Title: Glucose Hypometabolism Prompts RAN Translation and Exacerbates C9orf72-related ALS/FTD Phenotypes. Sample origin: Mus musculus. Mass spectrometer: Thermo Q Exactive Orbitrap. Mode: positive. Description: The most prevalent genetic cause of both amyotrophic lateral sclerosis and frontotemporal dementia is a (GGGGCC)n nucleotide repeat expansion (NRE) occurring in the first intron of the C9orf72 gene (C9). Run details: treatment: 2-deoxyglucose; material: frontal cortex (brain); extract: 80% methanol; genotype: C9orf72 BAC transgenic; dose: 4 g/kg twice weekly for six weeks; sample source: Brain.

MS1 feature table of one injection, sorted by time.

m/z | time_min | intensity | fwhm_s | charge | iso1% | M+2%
160.133 | 6.61 | 2.4e4 | 17 | - | - | -
219.169 | 6.61 | 2.3e4 | 6 | - | - | -
167.083 | 6.63 | 7.0e4 | 9 | - | - | -
174.098 | 6.63 | 6.1e4 | 10 | - | - | -
226.023 | 6.63 | 4.2e4 | 12 | - | - | -
227.138 | 6.63 | 4.1e4 | 12 | - | - | -
397.109 | 6.63 | 3.9e4 | 12 | - | - | -
230.093 | 6.63 | 3.6e4 | 32 | - | - | -
106.045 | 6.63 | 3.5e4 | 44 | - | - | -
391.092 | 6.63 | 3.3e4 | 9 | - | - | -
161.107 | 6.63 | 3.2e4 | 15 | - | - | -
83.063 | 6.63 | 3.1e4 | 14 | - | - | -
758.217 | 6.63 | 2.9e4 | 10 | - | - | -
192.101 | 6.63 | 2.9e4 | 17 | - | - | -
115.123 | 6.63 | 2.9e4 | 35 | - | - | -
250.041 | 6.63 | 2.8e4 | 9 | - | - | -
158.081 | 6.63 | 2.8e4 | 23 | - | - | -
224.127 | 6.63 | 2.7e4 | 8 | - | - | -
196.003 | 6.63 | 2.4e4 | 31 | - | - | -
210.049 | 6.65 | 3.3e5 | 14 | - | - | -
151.144 | 6.65 | 3.2e5 | 10 | 1 | 7 | -
363.704 | 6.65 | 2.9e5 | 24 | 2 | 50 | -
166.080 | 6.65 | 1.2e5 | 10 | - | - | -
190.086 | 6.65 | 1.0e5 | 13 | - | - | -
149.059 | 6.65 | 8.1e4 | 13 | - | - | -
169.060 | 6.65 | 7.1e4 | 13 | - | - | -
131.049 | 6.65 | 6.4e4 | 14 | - | - | -
262.980 | 6.65 | 4.5e4 | 21 | - | - | -
251.076 | 6.65 | 4.3e4 | 13 | - | - | -
292.052 | 6.65 | 4.2e4 | 13 | - | - | -
286.085 | 6.65 | 3.8e4 | 12 | - | - | -
79.989 | 6.65 | 3.8e4 | 25 | - | - | -
134.128 | 6.65 | 3.6e4 | 6 | - | - | -
290.268 | 6.65 | 3.3e4 | 10 | - | - | -
162.008 | 6.65 | 3.2e4 | 17 | - | - | -
141.102 | 6.65 | 3.1e4 | 27 | - | - | -
132.076 | 6.65 | 2.8e4 | 12 | - | - | -
134.071 | 6.65 | 2.6e4 | 21 | - | - | -
354.283 | 6.65 | 2.5e4 | 26 | - | - | -
129.146 | 6.65 | 2.4e4 | 24 | - | - | -
